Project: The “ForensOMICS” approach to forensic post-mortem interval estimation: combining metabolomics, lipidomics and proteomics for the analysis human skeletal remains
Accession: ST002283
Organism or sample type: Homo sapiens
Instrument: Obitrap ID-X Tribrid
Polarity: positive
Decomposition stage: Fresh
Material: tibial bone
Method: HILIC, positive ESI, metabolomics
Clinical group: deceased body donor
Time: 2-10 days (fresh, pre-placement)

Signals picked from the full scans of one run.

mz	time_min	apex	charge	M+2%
172.1327	5.72	6.7e4	-	-
481.2394	5.72	6.2e4	-	-
275.0742	5.74	1.7e5	-	-
194.1282	5.76	3.2e5	-	-
505.8899	5.78	2.1e5	-	-
173.4586	5.78	1.1e5	-	-
704.5086	5.79	3.2e5	-	-
726.5219	5.79	3.1e5	-	-
579.9262	5.79	2.9e5	-	-
756.0306	5.79	2.8e5	-	-
858.0977	5.79	2.1e5	-	-
563.0669	5.79	1.8e5	-	-
157.1078	5.79	1.7e5	-	-
578.4122	5.79	1.5e5	-	-
190.1180	5.79	1.4e5	-	-
382.2082	5.79	1.3e5	-	-
146.1170	5.79	1.2e5	-	-
528.4044	5.79	1.2e5	-	-
832.6327	5.79	1.2e5	-	-
593.0863	5.79	1.1e5	-	-
228.1699	5.79	1.0e5	-	-
771.0489	5.79	9.9e4	-	-
400.2182	5.79	9.3e4	-	-
570.4558	5.79	9.2e4	-	-
539.2809	5.79	8.1e4	-	-
514.3891	5.79	7.9e4	-	-
594.9447	5.79	7.1e4	-	-
866.0952	5.79	6.7e4	-	-
147.0839	5.79	6.4e4	-	-
158.1170	5.79	6.4e4	-	-
601.9395	5.80	3.1e5	1	-
326.3771	5.80	2.1e5	-	-
858.5996	5.80	9.2e4	-	-
539.3824	5.80	8.0e4	-	-
901.6226	5.81	8.6e4	-	-
356.1919	5.82	1.1e5	-	-
558.4156	5.82	9.8e4	-	-
660.4828	5.83	3.4e5	-	-
755.5287	5.83	3.4e5	1	-
748.5346	5.83	2.9e5	-	-
145.0966	5.83	2.8e5	-	-
594.4434	5.83	2.5e5	-	-
535.9002	5.83	2.4e5	-	-
770.5477	5.83	2.4e5	-	-
483.3753	5.83	1.7e5	2	-
602.4408	5.83	1.5e5	-	-
568.7327	5.83	1.3e5	-	-
266.1102	5.83	1.3e5	-	-
143.1173	5.83	1.2e5	-	-
169.0965	5.83	1.1e5	-	-
607.0930	5.83	1.1e5	3	-
861.6673	5.83	1.0e5	-	-
538.3461	5.83	1.0e5	-	-
640.5339	5.83	9.9e4	1	-
993.7457	5.83	9.4e4	-	-
727.0230	5.83	9.4e4	-	-
563.7356	5.83	9.2e4	-	-
638.9709	5.83	8.3e4	-	-
680.4768	5.83	8.0e4	-	-
598.0837	5.83	7.8e4	-	-
394.3518	5.83	7.7e4	-	-
636.7782	5.83	7.5e4	-	-
651.1187	5.83	7.2e4	-	-
700.5548	5.83	7.2e4	-	-
722.5071	5.83	7.1e4	-	-
866.5970	5.83	7.0e4	-	-
754.4723	5.83	6.7e4	-	-
713.0077	5.83	6.2e4	-	-
408.3677	5.83	6.1e4	-	-
173.4621	5.84	2.0e5	-	-
152.0812	5.84	8.3e4	-	-
131.0809	5.84	7.8e4	-	-
583.4081	5.84	7.7e4	3	-
621.7683	5.85	9.2e4	-	-
163.1223	5.86	6.6e4	-	-
835.5835	5.87	2.2e5	-	-
583.0738	5.87	7.4e4	-	-
468.3883	5.87	6.6e4	-	-
666.4675	5.87	6.4e4	-	-
597.7493	5.87	6.3e4	-	-
822.5709	5.87	6.0e4	-	-
255.1443	5.88	6.2e4	-	-
351.1057	5.91	6.2e4	-	-
198.1230	5.92	7.4e4	-	-
357.1760	5.92	7.2e4	-	-
187.1183	5.93	2.8e5	1	-
166.0717	5.93	1.7e5	-	-
358.2076	5.93	1.4e5	-	-
371.2033	5.93	8.4e4	-	-
120.0551	5.94	2.9e5	1	-
369.1764	5.94	1.4e5	-	-
386.2029	5.95	1.4e5	-	-
408.1847	5.98	3.1e5	1	-
194.1281	5.98	3.0e5	-	-
777.5417	5.98	2.3e5	-	-
836.0848	5.98	2.3e5	-	-
857.5962	5.98	1.9e5	-	-
461.2109	5.98	1.6e5	1	-
799.5548	5.98	1.5e5	-	-
231.1443	5.98	1.5e5	-	-
364.1494	5.98	1.4e5	-	-
176.1023	5.98	1.4e5	-	-
156.1013	5.98	1.1e5	-	-
201.1338	5.98	1.1e5	-	-
555.8534	5.98	1.0e5	-	-
202.1067	5.98	1.0e5	-	-
682.9968	5.98	9.8e4	-	-
660.9842	5.98	9.6e4	-	-
285.1547	5.98	8.5e4	-	-
307.1367	5.98	8.2e4	-	-
498.2659	5.98	8.0e4	-	-
732.4592	5.98	7.2e4	-	-
268.1283	5.98	6.4e4	-	-
556.4401	5.98	6.3e4	-	-
332.3301	5.98	6.2e4	-	-
292.1258	5.99	2.0e5	1	-
325.0372	6.00	7.0e4	-	-
112.0864	6.01	2.4e5	-	-
439.2290	6.01	1.3e5	-	-
270.1439	6.03	2.4e5	-	-
580.4276	6.03	1.4e5	-	-
174.0131	6.03	9.5e4	-	-
140.0700	6.03	8.6e4	-	-
318.9973	6.03	6.1e4	-	-
272.1231	6.04	2.5e5	-	-
294.1050	6.04	1.7e5	-	-
286.1387	6.04	1.6e5	1	-
197.0913	6.04	1.1e5	-	-
308.1206	6.04	1.1e5	-	-
472.2502	6.05	9.0e4	-	-
279.1055	6.05	6.8e4	-	-
323.1316	6.05	6.7e4	-	-
159.0758	6.05	6.6e4	-	-
209.0947	6.05	6.5e4	-	-
524.2812	6.09	9.1e4	-	-
278.1101	6.10	3.6e5	-	-
173.4602	6.10	2.4e5	-	-
211.1070	6.10	1.0e5	-	-
231.1695	6.10	9.3e4	-	-
309.2271	6.10	7.0e4	-	-
197.1026	6.10	7.0e4	-	-
327.1653	6.10	6.4e4	-	-
130.0911	6.10	6.3e4	-	-
569.0671	6.10	6.3e4	-	-
252.0946	6.14	1.9e5	-	-
228.1698	6.14	1.2e5	-	-
257.1316	6.14	7.6e4	-	-
301.1495	6.14	7.3e4	-	-
124.0864	6.14	7.1e4	-	-
201.0974	6.14	6.6e4	-	-
279.1135	6.14	6.3e4	-	-
342.1762	6.14	6.2e4	-	-
384.1872	6.15	2.7e5	1	-
406.1689	6.16	1.4e5	-	-
426.2338	6.16	1.0e5	-	-
230.1127	6.16	8.2e4	-	-
239.1017	6.19	3.2e5	1	-
131.0939	6.19	1.8e5	-	-
130.1027	6.19	1.5e5	-	-
130.1017	6.19	1.2e5	-	-
593.0862	6.19	1.0e5	-	-
301.1859	6.19	8.0e4	-	-
393.2089	6.19	7.8e4	-	-
793.0617	6.19	7.2e4	-	-
596.3762	6.20	1.1e5	-	-
682.4954	6.21	3.8e5	-	-
564.3570	6.21	3.4e5	-	-
538.0091	6.21	2.6e5	-	-
572.4299	6.21	2.4e5	2	-
690.4928	6.21	2.2e5	-	-
816.6375	6.21	2.0e5	-	-
198.1594	6.21	1.9e5	-	-
858.0973	6.21	1.6e5	-	-
821.5671	6.21	1.6e5	1	-
902.1235	6.21	1.4e5	2	-
607.0927	6.21	1.4e5	-	-
577.8667	6.21	1.3e5	-	-
993.7444	6.21	1.3e5	-	-
949.7189	6.21	1.3e5	-	-
682.9967	6.21	1.3e5	-	-
349.1825	6.21	1.2e5	-	-
964.7108	6.21	1.2e5	1	-
622.3937	6.21	1.2e5	-	-
756.5320	6.21	1.1e5	-	-
196.0685	6.21	1.1e5	-	-
305.1559	6.21	1.0e5	-	-
923.6354	6.21	9.8e4	2	-
597.0446	6.21	9.8e4	-	-
815.0752	6.21	9.7e4	-	-
524.7070	6.21	9.6e4	-	-
568.3984	6.21	9.4e4	-	-
880.6124	6.21	9.4e4	-	-
607.7615	6.21	8.8e4	-	-
946.1506	6.21	8.5e4	-	-
508.4553	6.21	8.3e4	-	-
646.9684	6.21	8.3e4	-	-
139.1224	6.21	8.0e4	-	-
524.4507	6.21	7.8e4	-	-
921.6882	6.21	7.8e4	-	-
887.6070	6.21	7.2e4	-	-
760.4602	6.21	7.1e4	-	-
496.4197	6.21	6.6e4	-	-
697.4387	6.21	6.5e4	-	-
583.7425	6.21	6.4e4	-	-
481.2606	6.21	6.1e4	-	-
290.1158	6.21	6.0e4	-	-
173.4613	6.22	3.1e5	-	-
293.1210	6.22	2.3e5	-	-
261.0894	6.24	9.6e4	-	-
176.1023	6.24	7.9e4	-	-
857.5959	6.25	2.1e5	-	-
254.1125	6.25	2.0e5	-	-
271.1391	6.25	1.8e5	-	-
778.5451	6.25	1.4e5	-	-
187.1546	6.25	1.4e5	-	-
612.4244	6.25	7.7e4	-	-
656.5286	6.25	6.8e4	-	-
486.2003	6.25	6.6e4	-	-
155.1285	6.25	6.2e4	-	-
184.1437	6.26	1.3e5	-	-
178.0605	6.26	6.5e4	-	-
173.4615	6.28	2.4e5	-	-
258.1439	6.28	2.2e5	-	-
155.0534	6.28	1.7e5	-	-
213.1338	6.28	1.0e5	-	-
203.1383	6.28	9.3e4	-	-
644.4071	6.28	9.3e4	-	-
272.2070	6.28	8.3e4	-	-
115.0861	6.28	6.0e4	-	-
243.1443	6.32	1.8e5	-	-
621.3909	6.33	2.9e5	-	-
239.9802	6.33	2.5e5	-	-
210.0114	6.33	2.3e5	-	-
797.9965	6.33	1.9e5	1	-
820.0097	6.33	1.8e5	-	-
172.1326	6.33	1.5e5	-	-
844.0827	6.33	1.2e5	-	-
209.0035	6.33	1.2e5	-	-
165.1016	6.33	1.2e5	-	-
212.0095	6.33	1.2e5	-	-
920.6848	6.33	1.1e5	-	-
241.9782	6.33	1.0e5	-	-
732.4589	6.33	1.0e5	-	-
242.1126	6.33	9.0e4	-	-
837.0882	6.33	8.8e4	-	-
609.3856	6.33	8.0e4	-	-
363.9931	6.33	7.0e4	-	-
908.5586	6.33	7.0e4	-	-
665.7942	6.33	6.4e4	3	-
158.0554	6.33	6.3e4	-	-
224.9568	6.33	6.1e4	-	-
540.4454	6.33	6.1e4	-	-
345.2305	6.33	6.0e4	-	-
498.2660	6.33	6.0e4	-	-
125.0704	6.34	1.5e5	-	-
361.9953	6.34	1.3e5	-	-
173.4624	6.34	9.3e4	-	-
129.1017	6.37	2.0e5	-	-
549.2652	6.37	1.4e5	1	-
128.0813	6.37	1.1e5	-	-
568.7333	6.37	9.6e4	-	-
412.2182	6.39	1.5e5	-	-
434.1999	6.39	6.5e4	-	-
134.1169	6.41	2.9e5	-	-
820.5106	6.42	1.0e5	-	-
798.4983	6.42	9.5e4	-	-
298.1387	6.42	7.0e4	-	-
568.4763	6.42	6.5e4	-	-
367.2684	6.42	6.0e4	-	-
552.6844	6.42	3.0e5	-	-
144.9815	6.42	2.9e5	-	-
581.7005	6.42	2.5e5	3	-
709.9448	6.42	1.9e5	-	-
327.2002	6.42	1.5e5	-	-
479.3081	6.42	1.3e5	-	-
199.1182	6.42	1.2e5	-	-
171.1233	6.42	8.8e4	-	-
469.3594	6.42	8.6e4	-	-
210.0840	6.42	8.5e4	-	-
172.1073	6.42	8.3e4	-	-
138.0656	6.42	7.3e4	-	-
653.4122	6.42	6.6e4	-	-
514.3883	6.42	6.4e4	-	-
173.4617	6.43	1.8e5	-	-
300.2006	6.43	1.0e5	-	-
907.5604	6.43	7.2e4	1	-
665.4172	6.44	3.7e5	1	-
508.3240	6.44	3.2e5	3	-
797.4951	6.44	2.2e5	-	-
655.0775	6.44	9.6e4	-	-
776.4848	6.44	9.5e4	-	-
712.3278	6.44	9.3e4	1	-
483.8769	6.44	7.3e4	-	-
651.4531	6.44	7.0e4	-	-
865.5933	6.44	7.0e4	-	-
181.0964	6.44	6.6e4	-	-
325.2222	6.44	6.0e4	-	-
599.3779	6.45	3.2e5	2	-
567.0253	6.45	3.0e5	3	-
310.2407	6.45	2.8e5	-	-
835.5832	6.45	2.8e5	-	-
596.7106	6.45	2.7e5	-	-
538.3434	6.45	2.6e5	-	-
577.3647	6.45	2.5e5	-	-
621.8925	6.45	2.4e5	-	-
523.3339	6.45	2.4e5	-	-
478.9736	6.45	2.2e5	-	-
493.6491	6.45	2.2e5	3	-
555.3516	6.45	2.2e5	2	-
611.0513	6.45	2.1e5	3	-
350.1426	6.45	2.0e5	-	-
625.7267	6.45	1.9e5	-	-
160.1326	6.45	1.9e5	-	-
814.5732	6.45	1.7e5	-	-
668.4800	6.45	1.7e5	-	-
311.1338	6.45	1.6e5	-	-
616.9576	6.45	1.5e5	-	-
622.1025	6.45	1.3e5	-	-
740.4617	6.45	1.3e5	1	-
640.7367	6.45	1.2e5	-	-
524.3723	6.45	1.2e5	-	-
886.0487	6.45	1.1e5	-	-
721.5046	6.45	1.1e5	-	-
864.0355	6.45	1.1e5	2	-
554.0575	6.45	1.0e5	-	-
600.2968	6.45	1.0e5	-	-
506.3909	6.45	8.0e4	-	-
259.2006	6.45	7.5e4	-	-
254.1599	6.45	7.3e4	-	-
394.1690	6.45	6.9e4	-	-
757.0333	6.45	6.9e4	-	-
888.1079	6.45	6.5e4	-	-
569.0675	6.45	6.0e4	-	-
214.1178	6.46	6.9e4	-	-
467.2999	6.47	3.6e5	2	-
489.3131	6.47	3.1e5	-	-
511.3257	6.47	2.9e5	2	-
533.3388	6.47	2.6e5	2	-
507.2780	6.47	2.5e5	2	-
328.1604	6.47	2.4e5	-	-
775.9839	6.47	2.4e5	1	-
753.9706	6.47	2.1e5	2	-
445.7888	6.47	2.1e5	-	-
551.3041	6.47	1.9e5	2	-
529.2911	6.47	1.9e5	2	-
652.4094	6.47	1.9e5	-	-
842.0226	6.47	1.4e5	-	-
573.3168	6.47	1.3e5	2	-
260.1343	6.47	1.3e5	-	-
477.3087	6.47	1.2e5	-	-
192.1376	6.47	1.1e5	-	-
464.2982	6.47	1.0e5	3	-
354.1763	6.47	1.0e5	-	-
373.2190	6.47	9.9e4	-	-
569.2688	6.47	9.8e4	-	-
254.1126	6.47	9.5e4	-	-
356.1918	6.47	9.2e4	-	-
651.1185	6.47	8.9e4	-	-
621.8082	6.47	8.2e4	-	-
597.0449	6.47	8.1e4	-	-
635.3086	6.47	7.8e4	-	-
471.2549	6.47	7.4e4	-	-
669.7529	6.47	6.5e4	-	-
230.1126	6.47	6.4e4	-	-
643.8217	6.47	6.2e4	-	-
641.0711	6.47	6.1e4	-	-
555.7697	6.47	6.1e4	-	-
480.4246	6.47	6.0e4	-	-
547.2545	6.48	7.6e4	-	-
420.1866	6.49	7.5e4	-	-
445.2871	6.50	3.5e5	-	-
485.2656	6.50	2.0e5	-	-
137.0816	6.50	1.7e5	-	-
187.1182	6.50	1.0e5	-	-
595.3288	6.50	6.8e4	-	-
143.0809	6.52	1.4e5	-	-
753.4691	6.53	3.7e5	-	-
522.9995	6.53	3.6e5	-	-
596.3761	6.53	2.9e5	-	-
665.9188	6.53	2.8e5	-	-
152.0925	6.53	2.7e5	-	-
134.0707	6.53	2.4e5	-	-
819.5081	6.53	2.4e5	-	-
401.2612	6.53	2.2e5	2	-
463.2525	6.53	1.9e5	2	-
173.4597	6.53	1.8e5	-	-
169.1077	6.53	1.8e5	-	-
131.1618	6.53	1.7e5	-	-
485.7670	6.53	1.4e5	-	-
567.6940	6.53	1.3e5	-	-
978.4541	6.53	1.3e5	-	-
126.0657	6.53	1.2e5	-	-
565.3595	6.53	1.1e5	-	-
611.7202	6.53	1.0e5	-	-
226.1653	6.53	9.3e4	-	-
626.3952	6.53	9.1e4	-	-
498.2661	6.53	8.9e4	-	-
143.1173	6.53	8.6e4	-	-
690.9939	6.53	8.4e4	-	-
800.5577	6.53	7.9e4	-	-
